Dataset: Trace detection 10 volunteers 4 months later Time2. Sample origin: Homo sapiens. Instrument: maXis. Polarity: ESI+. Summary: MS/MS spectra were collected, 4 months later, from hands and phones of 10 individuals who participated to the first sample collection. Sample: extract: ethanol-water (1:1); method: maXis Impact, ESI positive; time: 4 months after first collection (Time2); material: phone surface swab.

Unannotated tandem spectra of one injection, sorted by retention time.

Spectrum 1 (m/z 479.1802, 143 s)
strong (>30%): 317.1155 315.1307 299.1154 295.1522 281.1483 263.0846 252.1263 251.1272 251.0987 235.1012 227.0926 197.0838 194.0575 185.0822

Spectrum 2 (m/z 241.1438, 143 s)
strong (>30%): 241.1430
medium (5-30%): 223.0960 210.0746 207.1402 205.1216 177.0923 171.0689 144.0013 141.0906 136.9280 128.9888 117.0395 101.9521 95.0503

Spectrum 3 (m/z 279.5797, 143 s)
strong (>30%): 268.0669 263.1353 263.1179 263.0927 261.1465 259.0826 243.0277 217.9832 183.0746 162.0593 150.0313 127.0343 123.0767 85.1012

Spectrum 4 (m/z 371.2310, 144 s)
strong (>30%): 371.2286 348.1208 314.3133 253.1744 133.0862
medium (5-30%): 332.0286 288.2082 282.1921 239.1618 227.0272 221.1468 195.1026 177.1159 153.0939

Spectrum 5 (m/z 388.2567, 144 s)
strong (>30%): 371.2295 207.1374 189.1219 133.0881
medium (5-30%): 388.2525 380.6514 372.2278 371.3358 353.2122 209.1645 208.1369 161.1319 150.0777 128.0727

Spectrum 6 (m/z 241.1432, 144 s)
strong (>30%): 241.1418
medium (5-30%): 221.0634 219.0794 187.0761 183.1041 177.0896 177.0499 154.9389 149.1015 123.0773 121.0653 115.9782 86.0678 83.0845

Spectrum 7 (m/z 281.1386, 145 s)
strong (>30%): 281.1368 279.1712 265.1428 254.2870 239.0202 223.0860 189.0864 152.0589 107.0893
medium (5-30%): 220.0230 175.0746 165.1291 153.0323 99.0443

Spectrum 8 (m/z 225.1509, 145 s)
strong (>30%): 225.1547 209.1150 209.0878 208.1377 207.1397 189.1351 180.0602 149.0968 136.0282 124.1172 123.1164 106.0497 95.0827 85.0300

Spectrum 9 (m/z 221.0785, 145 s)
strong (>30%): 221.0789 213.1142 213.0822 200.0604 193.0711 191.0329 189.0438 184.0938 173.0607 165.0959 154.0582 135.1152 114.0956 102.9714

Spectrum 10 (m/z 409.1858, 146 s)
strong (>30%): 409.1856
medium (5-30%): 407.1844 352.1200 345.1119 341.2563 330.1235 324.0085 241.1386 223.0949 210.0807 209.0802 191.0714 181.0470 144.9604

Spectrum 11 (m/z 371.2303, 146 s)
strong (>30%): 133.0857 89.0594
medium (5-30%): 291.0293 289.0837 280.1096 280.0497 279.1245 239.1647 206.0898 197.1240 179.1054 177.1139 103.0388 86.0983

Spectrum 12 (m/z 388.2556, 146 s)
strong (>30%): 388.2513 371.2267 207.1401 149.0986 133.0853
medium (5-30%): 372.2379 225.1439 208.1399 189.1260 177.1132 174.0701 123.0812 95.0841 83.0536

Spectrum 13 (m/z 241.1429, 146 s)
strong (>30%): 241.1409
medium (5-30%): 229.0917 227.1919 223.1068 218.1053 215.0710 199.0764 197.1266 188.0900 181.0711 149.0955 129.1040 129.0565 125.1325

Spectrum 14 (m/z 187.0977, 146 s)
strong (>30%): 187.0970 185.0563 169.0838 159.0457 153.0914 146.9513 128.9525 124.9544 123.0803 117.9757 111.9712 100.9678 97.0627 95.0827

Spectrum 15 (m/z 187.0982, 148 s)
strong (>30%): 179.0655 177.0657 175.0693 169.0893 166.0562 163.9649 161.0499 151.0729 150.0117 141.0920 129.9738 123.0772 117.0114 111.0821

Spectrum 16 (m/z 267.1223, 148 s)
strong (>30%): 267.1227 209.1179 209.0792
medium (5-30%): 263.0795 255.0015 251.1155 237.0734 199.0736 191.0631 176.0846 141.0905 131.9987 97.1039 95.0873

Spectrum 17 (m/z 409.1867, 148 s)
strong (>30%): 409.1848 407.1875
medium (5-30%): 318.1281 316.1399 268.1048 247.0869 241.0304 240.0828 221.1580 211.0991 209.0802 179.0814 163.1073 125.0612

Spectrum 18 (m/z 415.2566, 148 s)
strong (>30%): 415.2569 413.0716 407.2394 371.2239 369.1604 327.2335 293.1143 245.0732 210.1321 193.0849 177.1219 159.0959 133.0881 89.0583

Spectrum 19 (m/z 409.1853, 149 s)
strong (>30%): 409.1835
medium (5-30%): 407.1885 381.1445 377.1144 376.7010 313.0865 307.1112 267.1236 264.1039 209.0902 173.1000 150.0654 114.0658 109.0652

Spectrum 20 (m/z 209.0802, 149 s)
strong (>30%): 209.0780 193.1322
medium (5-30%): 194.1419 193.0462 175.1115 164.0926 152.0909 151.0755 149.0626 121.0982 120.0804 111.0432 94.0145 85.0571

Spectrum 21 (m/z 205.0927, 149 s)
strong (>30%): 205.0906 183.0819
medium (5-30%): 194.0901 187.0945 183.0395 182.9991 177.0923 169.0878 161.0663 159.0970 141.0929 126.0447 123.0796 119.0178

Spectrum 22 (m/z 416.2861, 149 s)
strong (>30%): 414.1627 371.2248 345.0936 332.6670 277.0206 208.1320 205.1110 201.1316 177.1101 137.0934 133.0848 121.0390 103.0361 89.0597

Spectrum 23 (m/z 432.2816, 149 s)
strong (>30%): 432.2824 415.2576 414.2254 396.2620 372.1453 372.0301 371.2335 281.1499 265.1658 265.1097 253.1616 177.1140 137.1353 133.0894

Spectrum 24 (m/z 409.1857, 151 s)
strong (>30%): 409.1840 407.1882 349.1802 278.1604 225.1094 209.0812
medium (5-30%): 322.1557 307.1043 306.0937 278.1248 254.1443 222.1211 155.0653 99.0472

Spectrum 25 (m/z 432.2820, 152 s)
strong (>30%): 432.2860 415.2517 133.0872 89.0595
medium (5-30%): 390.1690 331.0865 309.1096 267.1563 249.1217 247.0606 245.0829 213.0795 177.0606 165.0883

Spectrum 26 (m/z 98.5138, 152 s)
strong (>30%): 81.0688

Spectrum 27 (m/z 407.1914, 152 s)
strong (>30%): 407.1926 339.1342 278.1595 268.0745 241.1296 223.0922 209.0782 124.0419
medium (5-30%): 405.2142 324.0877 272.1105 166.0538 154.0979 136.0771

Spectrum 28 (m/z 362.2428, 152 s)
strong (>30%): 362.2388 267.1173 261.0887 149.0263
medium (5-30%): 346.1890 295.1078 274.1234 243.0495 231.1147 227.1082 205.0855 167.0696 163.1176 130.0534

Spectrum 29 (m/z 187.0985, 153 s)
strong (>30%): 187.0963 169.0862 168.0706 151.0756 123.0814 101.9663 95.0847
medium (5-30%): 166.0590 154.0955 147.9835 144.0993 141.0910 125.0993 99.0779

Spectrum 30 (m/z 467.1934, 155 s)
strong (>30%): 467.1899
medium (5-30%): 465.2151 406.2389 391.1366 374.9342 305.1058 289.0536 283.1511 282.1403 281.1423 252.1305 250.1436 209.0807 153.1239

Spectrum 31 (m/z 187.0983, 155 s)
strong (>30%): 187.0947 171.1028 170.1183 169.0826 163.9607 157.0768 142.1259 125.0941 112.0324
medium (5-30%): 157.0369 147.0842 144.9918 101.0199 95.0862

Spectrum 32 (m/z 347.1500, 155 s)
strong (>30%): 347.1542 329.1302 315.0336 311.1294 309.0886 293.1170 289.0420 272.0974 249.0884 213.0893 211.0748 176.0795 149.0975 109.0673

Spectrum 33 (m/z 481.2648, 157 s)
strong (>30%): 481.2627
medium (5-30%): 297.1554 251.1236 137.0591
weak (<5%): 331.0751 281.1597 267.1488 267.1202 267.0844 265.1354 243.1577 179.0734 173.0658 164.0821

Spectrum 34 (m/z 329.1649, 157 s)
strong (>30%): 269.1324 107.0494
medium (5-30%): 329.1635 320.0976 250.0734 233.1132 216.2283 203.0837 178.0415 174.0628 173.0589 149.0964 121.1003 111.0863

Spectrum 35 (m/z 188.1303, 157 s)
strong (>30%): 170.1182
medium (5-30%): 176.9597 171.1207 170.9594 166.0638 163.9429 153.0907 151.1057 146.8982 141.9570 138.0153 135.0749 107.0851 97.9687

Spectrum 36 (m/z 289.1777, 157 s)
strong (>30%): 276.0342 271.1626 247.1702 246.1713 228.1634 176.0555 154.1206
medium (5-30%): 276.0672 230.0838 189.0574 178.1292 175.0745 157.0890 115.0541

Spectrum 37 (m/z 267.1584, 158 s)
strong (>30%): 267.1573 249.1112
medium (5-30%): 250.1141 249.1439 245.1107 219.1041 218.0848 216.0997 216.0773 209.1150 187.0755 159.0774 129.0627 101.0638

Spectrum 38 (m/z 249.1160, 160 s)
strong (>30%): 249.1146 213.1131 157.0876
medium (5-30%): 233.0662 232.1253 231.1233 214.1164 195.0975 189.0842 185.1217 175.0956 161.0954 161.0651 139.1165

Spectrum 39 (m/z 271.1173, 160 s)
strong (>30%): 271.1159
medium (5-30%): 253.1791 250.0722 249.1184 240.1662 234.1287 224.0473 211.1403 210.1120 209.0604 165.1189 107.0481 97.0666 86.0604

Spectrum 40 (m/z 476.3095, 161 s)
strong (>30%): 476.3038 459.2806 133.0879
medium (5-30%): 461.2774 460.2835 415.2607 309.1923 292.0761 279.1423 275.0731 267.1529 221.1416 199.0063 177.1132

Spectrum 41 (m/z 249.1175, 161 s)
strong (>30%): 249.1167 231.1225 213.1110 157.0863
medium (5-30%): 233.0701 232.1232 227.1099 217.0399 195.1012 187.0776 175.0948 167.1017 146.0745 111.0805

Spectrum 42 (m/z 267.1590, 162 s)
strong (>30%): 267.1562 249.1121
medium (5-30%): 250.1129 248.0703 231.1296 231.1007 219.1065 209.0806 207.1007 191.0687 189.0921 159.0802 149.0942 111.0759

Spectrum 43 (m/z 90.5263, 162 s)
strong (>30%): 88.0225 87.9894 87.8830 79.0176

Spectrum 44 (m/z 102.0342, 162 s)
strong (>30%): 91.0264 88.0233 79.0196
medium (5-30%): 100.0281 91.9439 89.0248 87.0083 80.0595
weak (<5%): 88.0977 81.8753

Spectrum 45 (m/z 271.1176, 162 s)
strong (>30%): 271.1166
medium (5-30%): 249.1246 239.1618 237.1089 233.0762 181.0658 142.9975 116.9813
weak (<5%): 247.0330 193.0600 183.0772 161.0651 123.0773 86.0613

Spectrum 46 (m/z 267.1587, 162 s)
strong (>30%): 267.1562 249.1125
medium (5-30%): 250.1135 204.0742 194.0291 188.0801 187.0746 175.0720 174.0678 173.1288 173.0594 172.0490 129.0732 85.0993

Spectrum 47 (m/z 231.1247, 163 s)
strong (>30%): 223.0987 214.1206 213.1129 207.0080 190.0577 186.0757 185.1186 184.1856 184.0722 162.0491 157.0841 141.0527 111.0821
medium (5-30%): 126.0470

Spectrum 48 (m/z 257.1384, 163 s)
strong (>30%): 257.1372
medium (5-30%): 231.0449 220.0673 200.0548 199.0966 197.0821 181.1268 173.8181 167.1454 161.0954 152.1080 151.1449 111.0801 102.9492

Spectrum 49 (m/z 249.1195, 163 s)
strong (>30%): 231.1234 219.0961 213.1105 205.0911 176.0529 171.1053 157.0843
medium (5-30%): 214.1159 175.0955 131.0857 129.0897 119.0851 114.0913 105.0764

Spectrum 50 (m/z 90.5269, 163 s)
strong (>30%): 88.0248 80.0167 79.0166

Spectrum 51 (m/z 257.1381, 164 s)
strong (>30%): 257.1371
medium (5-30%): 242.0792 239.1711 228.0749 203.1491 203.0754 199.1031 198.0915 179.1002 161.9757 153.0582 137.0538 101.0639 93.0349

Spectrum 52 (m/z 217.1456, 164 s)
strong (>30%): 217.1436 196.0846
medium (5-30%): 215.0534 205.0756 204.1119 195.0853 194.0930 186.0703 177.0870 176.0873 167.0091 137.0911 129.0521 125.0937

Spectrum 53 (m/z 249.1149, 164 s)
strong (>30%): 249.1120
medium (5-30%): 242.1009 237.0705 231.1270 208.0804 205.0940 204.0764 187.0745 174.0623 171.0415 157.0609 141.0906 141.0703 131.0835

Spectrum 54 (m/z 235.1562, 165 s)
strong (>30%): 219.0982 217.1445 174.0676 157.0899 143.1084 125.0949
medium (5-30%): 225.0613 211.0999 205.0892 183.0503 144.0777 109.1005 105.0662 97.1034

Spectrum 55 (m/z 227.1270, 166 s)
strong (>30%): 227.1270
medium (5-30%): 209.1532 186.9592 127.1102 123.1149 109.1026
weak (<5%): 220.1058 215.0770 208.0948 169.0912 167.1404 167.0992 137.0352 85.0627

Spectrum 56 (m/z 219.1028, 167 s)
strong (>30%): 219.1022 201.1082 183.1025 159.0810 157.0656
medium (5-30%): 192.0549 189.0949 186.0530 174.0761 174.0614 162.1277 161.1031 129.0698 101.0591

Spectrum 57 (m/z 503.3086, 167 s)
strong (>30%): 503.3123 500.1925 362.1053 315.1536 267.1644 181.0123 133.0866 131.0767 89.0600
medium (5-30%): 423.1518 415.1455 346.6556 311.1985 123.0376

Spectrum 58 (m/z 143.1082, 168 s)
strong (>30%): 143.1064 125.0982 97.1026
medium (5-30%): 131.0493 126.0975 125.9867 125.0680 125.0480 107.0836 102.0325 101.0999 98.0663 83.0855 81.0670

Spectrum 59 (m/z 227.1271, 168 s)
strong (>30%): 227.1284 209.1533
medium (5-30%): 218.1730 191.1439 186.9761 186.0893 155.1074 150.0971 141.0858 137.1014 121.0631 119.0851 114.0914 95.0478

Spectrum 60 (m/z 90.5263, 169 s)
strong (>30%): 88.0249 87.0064 79.0182
medium (5-30%): 90.5231 88.8315 88.5222 83.3005

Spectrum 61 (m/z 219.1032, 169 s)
strong (>30%): 219.1027 201.1073
medium (5-30%): 196.0350 189.0867 187.0625 174.0650 159.0891 158.0309 157.0642 150.0508 137.0601 130.0714 129.0543 109.0277

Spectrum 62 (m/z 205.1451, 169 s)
strong (>30%): 193.0711 187.1350 187.0706 183.0718 174.0533 173.0555 169.1169 153.0496 149.0602 141.0913 139.0461 124.0861 123.0795 117.0868

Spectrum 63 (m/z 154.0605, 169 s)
strong (>30%): 154.0598
medium (5-30%): 145.0157 142.0330 141.0542 136.0585 131.9485 128.0345 127.0349 125.0547 121.0457 111.0822 109.1068 107.0852
weak (<5%): 128.8894

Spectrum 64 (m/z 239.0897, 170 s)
strong (>30%): 239.0900 223.1010 208.1665 199.0035 192.1037 190.0934 185.0591 180.9882 176.0741 163.0718 149.0238 139.0719 129.0544 99.0433

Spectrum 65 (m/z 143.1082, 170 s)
strong (>30%): 143.1086 138.0529 125.9864 125.0962 115.9654 107.0831 97.9530 97.1000 95.0847 83.0972
medium (5-30%): 97.9668

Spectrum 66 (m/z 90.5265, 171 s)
strong (>30%): 90.5268 88.9985 88.5241 88.0237 86.3209 79.0189
medium (5-30%): 79.2407

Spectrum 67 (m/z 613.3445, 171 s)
strong (>30%): 613.3389
medium (5-30%): 611.2489 453.0862 419.1655 369.2150 367.1755 335.1655 332.1772 323.1591 315.1430 307.1590 259.1851 137.0644 113.9426

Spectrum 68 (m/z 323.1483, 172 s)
strong (>30%): 323.1496 321.1264 290.0890 215.1470 202.0990 195.1020 187.0426 171.0840 169.1247 148.0293
medium (5-30%): 321.1663 269.1572 224.1009 93.0752

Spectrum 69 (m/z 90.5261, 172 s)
strong (>30%): 88.0236 79.0176

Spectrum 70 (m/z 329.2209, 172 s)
strong (>30%): 329.2184
medium (5-30%): 327.6873 311.2161 309.0484 295.1359 285.1200 278.0782 270.1690 211.0770 209.1172 158.0909 138.0668 121.0740 89.0623

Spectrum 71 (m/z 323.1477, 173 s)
strong (>30%): 323.1463 321.1719
medium (5-30%): 305.1310 283.0753 279.0605 270.0525 228.0687 227.0810 208.9452 199.0511 181.0483 166.0331 137.0957 105.0682

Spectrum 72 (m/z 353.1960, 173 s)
strong (>30%): 353.1910 351.1738
medium (5-30%): 351.2213 332.1081 319.1513 307.1634 281.0831 224.0978 190.0165 139.0537 109.0693 101.0634 99.0432 95.0536

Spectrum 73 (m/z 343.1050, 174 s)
strong (>30%): 181.0501
medium (5-30%): 343.1024 341.1823 327.0870 325.0945 318.1178 213.1567 199.0594 193.0494 177.0553 165.0555 163.0718 145.0514 140.0443

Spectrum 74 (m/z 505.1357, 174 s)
strong (>30%): 505.1317 209.1542
medium (5-30%): 496.8160 410.1406 372.2069 371.2105 321.1065 267.1615 265.1026 226.0956 211.1621 191.1462 161.1384 137.0954

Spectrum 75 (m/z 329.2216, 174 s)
strong (>30%): 329.2208 327.1402 313.1458 311.0982 266.0727 227.1006 225.0852 203.1123 189.0900 175.1205 174.0729 165.0627 151.0751 137.0582

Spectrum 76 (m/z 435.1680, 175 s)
strong (>30%): 417.1502 387.1400 355.1143 283.0739 255.1002 251.0897 234.0852 221.0766 187.0802 181.0498 167.0705 107.0523
medium (5-30%): 233.1018 179.1029

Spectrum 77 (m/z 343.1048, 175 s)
strong (>30%): 181.0507
medium (5-30%): 343.0998 341.1912 325.0902 297.1124 237.0934 193.0466 182.0523 163.0767 155.0712 140.0461 137.0585 123.0472
weak (<5%): 199.0603

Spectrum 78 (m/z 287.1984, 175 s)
strong (>30%): 287.1954 215.1487 214.1434 213.1589 195.1534 117.1012 100.0752
medium (5-30%): 277.0650 255.0557 253.1562 196.1350 181.0538 118.1012 107.0859

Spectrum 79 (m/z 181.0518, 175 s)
strong (>30%): 181.0500
medium (5-30%): 171.0585 169.0652 165.0883 163.1108 162.9650 159.9740 153.0562 140.9464 131.9714 110.0359 99.0453 97.0675 95.0556

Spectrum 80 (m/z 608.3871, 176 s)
strong (>30%): 608.3924 606.2239 605.2322 593.8093 386.6897 367.1273 365.2030 365.1465 326.1983 325.2064 307.1497 268.1591 267.1546 133.0862

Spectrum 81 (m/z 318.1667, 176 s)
strong (>30%): 318.1632
medium (5-30%): 281.1800 263.1346 240.0984 224.1128 193.0629 193.0103 177.1100 177.0519 171.0819 124.0751 111.0717 102.0667 101.0578

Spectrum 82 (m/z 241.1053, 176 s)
strong (>30%): 241.1051
medium (5-30%): 234.9761 224.0354 223.1129 208.0631 207.1034 199.0961 182.1682 176.8990 167.0677 161.0071 109.1088 105.0315 95.0614

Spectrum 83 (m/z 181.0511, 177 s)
strong (>30%): 181.0499
medium (5-30%): 160.0740 157.9659 153.0537 140.9582 139.0156 138.0341 122.1033 119.0439 111.0214 97.9687
weak (<5%): 141.9594 108.0181 97.0651

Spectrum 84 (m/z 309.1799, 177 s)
strong (>30%): 309.1767 181.0484
medium (5-30%): 307.1519 291.1516 290.0389 287.0909 241.0769 240.0274 221.1552 196.1139 187.1088 163.0692 144.0825 99.0433

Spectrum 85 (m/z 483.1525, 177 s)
strong (>30%): 181.0506
medium (5-30%): 481.2466 434.6591 421.7404 352.1725 343.1021 325.0908 296.1855 267.1577 243.0679 231.0646 182.0575 165.0499 155.0664

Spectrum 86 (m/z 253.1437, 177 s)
strong (>30%): 253.1410
medium (5-30%): 237.1532 236.0817 225.1568 222.1299 222.0677 207.0366 191.0027 188.0792 183.1741 151.0373 125.0591 119.0873 91.0549

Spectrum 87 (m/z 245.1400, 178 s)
strong (>30%): 245.1391 125.0974
medium (5-30%): 236.2439 227.1262 214.1091 212.0842 192.9800 189.1132 181.0712 171.1019 163.1150 123.1215 97.1029 81.0688

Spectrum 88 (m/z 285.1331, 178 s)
strong (>30%): 285.1318
medium (5-30%): 283.1358 267.1639 257.1124 231.1388 222.0767 215.0770 207.0625 191.1954 166.0204 127.1084 107.0873 100.0782 83.0483

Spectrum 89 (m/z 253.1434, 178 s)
strong (>30%): 253.1405
medium (5-30%): 235.1317 235.0904 231.0118 219.2091 219.1001 209.1195 205.1197 205.0912 165.0499 137.0189 97.1020 95.0886 93.0714

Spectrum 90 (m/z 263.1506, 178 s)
strong (>30%): 245.1394 227.1292 209.1555
medium (5-30%): 251.1045 240.0861 228.1301 227.1614 208.7815 203.1406 189.1135 162.9194 160.0766 125.0962 97.1039

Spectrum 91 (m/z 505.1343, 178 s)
strong (>30%): 505.1414 503.1944 267.1553 212.1696 211.1689 209.1537 194.1651 193.1606
medium (5-30%): 383.7017 341.1505 330.2106 330.1094 185.0835 147.0528
